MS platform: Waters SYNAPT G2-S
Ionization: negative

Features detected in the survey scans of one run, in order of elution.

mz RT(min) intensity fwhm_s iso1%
506.293 8.54 9.0e2 8 34
593.269 8.54 8.5e2 12 49
200.881 8.54 6.6e2 42 -
542.280 8.54 5.9e2 6 -
447.312 8.54 4.7e2 12 -
497.291 8.55 3.6e3 4 33
112.986 8.55 2.5e3 23 -
329.152 8.55 2.1e3 7 15
236.105 8.55 2.0e3 4 -
377.198 8.55 1.2e3 11 -
614.310 8.55 1.1e3 3 -
904.557 8.55 1.0e3 9 63
389.268 8.55 8.8e2 8 -
593.275 8.55 8.8e2 7 47
452.921 8.55 4.1e2 20 -
485.326 8.57 2.1e3 4 -
553.313 8.57 1.1e3 4 -
317.175 8.57 8.6e2 27 -
382.205 8.57 6.5e2 5 -
570.304 8.57 4.2e2 7 -
321.228 8.57 4.1e2 11 -
274.885 8.59 1.9e3 46 17
339.074 8.59 1.7e3 6 -
597.235 8.59 8.2e2 5 -
521.278 8.59 7.7e2 19 -
520.768 8.59 4.9e2 30 -
358.205 8.59 4.7e2 10 -
656.364 8.59 4.4e2 6 -
341.150 8.60 3.6e3 4 -
449.325 8.60 1.0e3 8 -
315.118 8.60 1.0e3 10 -
289.121 8.60 9.8e2 42 -
391.284 8.60 9.0e2 5 -
445.186 8.60 6.6e2 7 -
473.287 8.60 4.7e2 6 -
343.156 8.60 4.3e2 16 -
395.206 8.60 4.0e2 11 -
471.310 8.63 1.3e3 5 -
542.287 8.63 1.1e3 9 40
402.231 8.63 1.1e3 8 -
